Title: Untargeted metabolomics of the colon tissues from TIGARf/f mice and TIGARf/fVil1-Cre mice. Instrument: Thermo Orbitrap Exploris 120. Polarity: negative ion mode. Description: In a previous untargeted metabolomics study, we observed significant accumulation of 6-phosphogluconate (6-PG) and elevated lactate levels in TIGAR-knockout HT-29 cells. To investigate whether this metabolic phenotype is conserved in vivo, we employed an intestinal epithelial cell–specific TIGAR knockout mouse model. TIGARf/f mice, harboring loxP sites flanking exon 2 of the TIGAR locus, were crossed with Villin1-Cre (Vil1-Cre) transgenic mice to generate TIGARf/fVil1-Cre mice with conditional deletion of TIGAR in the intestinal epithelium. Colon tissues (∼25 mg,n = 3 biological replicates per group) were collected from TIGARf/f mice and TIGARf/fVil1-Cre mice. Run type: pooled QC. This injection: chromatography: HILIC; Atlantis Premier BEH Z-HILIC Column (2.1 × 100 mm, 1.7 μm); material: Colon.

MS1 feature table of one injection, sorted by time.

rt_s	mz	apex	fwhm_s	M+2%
193	379.1049	1.0e6	1	-
193	262.0932	9.5e5	3	-
193	462.0920	9.1e5	3	-
193	247.0936	8.6e5	3	-
193	258.0564	7.5e5	4	-
193	294.9935	7.4e5	7	-
193	474.1138	7.4e5	5	-
193	368.1241	6.3e5	3	-
193	98.0611	5.9e5	3	-
193	272.0543	5.5e5	3	-
193	324.0726	4.5e5	2	-
193	110.9758	4.7e6	1	-
193	94.9251	4.7e6	2	-
193	140.0102	2.1e6	2	-
193	369.1204	2.1e6	7	-
193	201.1132	1.8e6	3	-
193	360.0709	1.4e6	4	-
193	363.0221	8.5e5	7	-
193	253.0500	6.5e5	3	-
193	287.0495	5.6e5	7	-
193	327.0925	5.3e5	5	-
193	241.9291	4.3e5	2	-
193	467.1921	4.3e5	7	-
193	209.0666	2.0e6	3	-
193	184.0000	1.9e6	3	-
193	88.0404	1.6e6	23	-
193	247.0404	1.1e6	3	-
193	222.9926	7.0e5	4	-
193	221.0497	4.9e5	7	-
193	140.9942	4.1e5	4	-
194	119.0350	5.1e6	5	-
194	99.0088	4.1e6	2	-
194	101.0244	3.3e6	6	-
194	174.0170	3.1e6	3	-
194	245.0434	2.6e6	7	-
194	71.0138	2.5e6	6	-
194	144.0303	2.5e6	7	-
194	142.9986	2.3e6	8	-
194	187.0724	2.1e6	4	-
194	135.8948	2.0e6	7	-
194	133.0143	1.5e6	7	-
194	82.9610	1.4e6	6	-
194	161.0455	1.2e6	3	-
194	160.0615	1.1e6	7	-
194	201.0172	9.8e5	5	-
194	192.0336	9.8e5	4	-
194	194.9058	8.6e5	3	-
194	137.8919	8.0e5	8	-
194	97.0043	7.1e5	4	-
194	207.9788	6.9e5	2	-
194	209.9759	6.8e5	2	-
194	240.0223	6.7e5	5	-
194	133.0507	6.6e5	2	-
194	126.9049	6.4e5	1	-
194	136.8630	5.9e5	2	-
194	190.0721	5.3e5	2	-
194	225.0881	4.4e5	4	-
194	186.0884	4.3e5	2	-
194	203.0142	4.3e5	4	-
194	126.0199	5.0e6	2	-
194	293.1759	4.2e5	4	-
194	199.0724	3.3e6	2	35
194	283.1412	2.5e6	7	-
194	166.8366	1.7e6	19	-
194	277.0736	7.4e5	4	-
194	174.0772	7.1e5	2	-
194	124.0153	5.2e5	4	-
194	79.9573	5.1e5	1	-
194	138.0231	5.0e5	2	-
194	483.0959	5.0e5	6	-
194	155.0826	4.7e5	4	-
194	317.0645	4.7e5	4	-
194	169.0618	4.5e5	4	-
195	202.0788	4.2e6	21	-
195	267.0349	4.2e6	11	-
195	149.0455	3.7e6	10	-
195	218.1034	3.3e6	8	-
195	187.0419	3.2e6	6	-
195	198.9543	2.6e6	7	-
195	308.9376	2.2e6	6	-
195	173.0932	2.0e6	3	-
195	197.0316	1.7e6	3	-
195	163.0612	1.5e6	7	-
195	293.0143	1.4e6	3	-
195	238.0253	1.3e6	7	-
195	343.0504	1.2e6	7	-
195	216.0362	1.2e6	4	-
195	283.0298	1.2e6	5	-
195	319.0066	1.1e6	5	-
195	309.0814	1.0e6	9	-
195	155.9111	1.0e6	3	-
195	168.8320	9.5e5	19	-
195	138.9238	9.2e5	6	-
195	186.0456	8.5e5	7	-
195	223.0087	6.9e5	4	-
195	248.0598	6.7e5	3	-
195	197.9579	6.0e5	7	-
195	312.9084	5.7e5	5	-
195	270.1096	5.7e5	4	-
195	473.0946	5.6e5	4	-
195	289.0696	5.6e5	4	-
195	265.0193	4.7e5	2	-
195	206.0490	4.5e5	3	-
195	101.0720	4.4e5	4	-
195	166.8349	2.3e6	19	-
195	203.0866	2.2e6	7	-
195	249.0243	1.6e6	11	-
195	74.9619	5.4e5	6	-
195	282.0333	5.1e5	1	-
195	276.9316	1.9e6	6	-
195	258.9210	6.6e5	5	-
195	293.0313	6.1e5	6	-
195	203.1037	5.8e5	4	-
195	136.8629	5.5e5	2	-
195	124.0074	5.3e5	5	-
195	273.9894	5.0e5	7	-
195	114.0561	5.1e6	3	-
195	208.9346	5.8e5	5	-
195	321.0036	4.6e5	3	-
195	205.0652	4.4e5	3	-
196	481.2077	3.7e6	5	5
196	194.0487	4.7e5	2	-
196	167.8344	4.7e6	4	-
196	132.8679	3.4e6	4	-
196	206.0459	2.6e6	4	-
196	130.8892	2.6e6	18	-
196	310.9346	1.5e6	6	-
196	237.0881	1.1e6	4	-
196	119.0503	6.5e5	5	-
196	311.0420	6.3e5	7	-
196	389.0188	6.2e5	6	-
196	241.0013	6.1e5	4	-
196	411.1088	5.4e5	5	-
196	265.0736	3.4e6	4	23
196	206.0718	2.9e6	7	34
196	266.0385	1.2e6	7	-
196	287.0424	8.8e5	12	-
196	286.0649	6.3e5	3	-
196	404.1324	5.3e5	6	-
196	183.0760	4.8e5	7	-
196	275.9864	4.7e5	3	-
196	216.9649	4.5e5	6	-
196	337.0444	3.1e6	3	-
196	264.0772	9.9e5	4	-
196	370.1310	9.3e5	4	-
196	255.1351	8.3e5	3	-
196	188.0736	6.3e5	4	-
196	345.1774	6.2e5	4	-
196	275.0219	5.3e5	3	-
196	248.0280	5.3e5	6	-
197	215.1038	4.2e5	5	-
197	163.0401	1.4e6	5	-
197	144.0666	8.9e5	4	-
197	217.0421	6.2e5	4	-
197	298.0812	5.7e5	6	-
197	173.0263	5.2e5	4	-
197	463.1220	5.0e5	7	-
197	167.8346	3.5e6	1	-
197	132.8679	3.3e6	1	-
197	96.9696	1.3e6	6	-
197	102.0197	5.8e5	4	-
197	176.0564	5.0e5	3	-
197	482.0997	4.4e5	6	-
198	75.0088	8.4e5	8	-
198	158.0459	6.6e5	2	-
198	371.0081	6.1e5	7	-
198	136.0074	5.2e5	4	-
198	312.9992	5.0e5	2	-
198	308.0776	3.4e6	7	-
198	74.0247	2.7e6	3	-
198	128.8922	2.2e6	5	-
198	101.0244	2.0e6	2	-
198	194.0492	1.7e6	3	-
198	151.0261	7.2e5	5	-
198	132.8679	3.8e6	1	-
198	204.0877	1.6e6	5	-
198	145.0619	8.4e5	2	-
198	84.0455	6.2e5	3	-
199	116.0353	4.2e6	2	-
199	98.0247	7.8e5	5	-
199	72.0455	5.1e5	3	-
199	144.8697	4.2e5	10	-
199	136.8633	1.1e6	12	-
199	104.0353	6.0e5	4	-
199	94.9251	4.9e6	2	-
199	128.8922	2.5e6	2	-
199	132.8863	9.4e5	14	-
200	132.8679	3.6e6	1	-
200	114.0561	2.8e6	1	-
200	171.0775	6.2e5	16	-
200	126.0309	4.6e5	16	-
200	158.9106	4.4e5	10	-
200	145.0619	1.4e6	4	-
201	132.8679	3.7e6	1	-
201	163.0612	1.8e6	3	-
201	101.0244	1.8e6	2	-
201	103.0401	1.5e6	12	-
202	217.0829	3.3e6	1	-
202	217.0554	6.8e5	9	-
202	112.9225	2.0e6	8	-
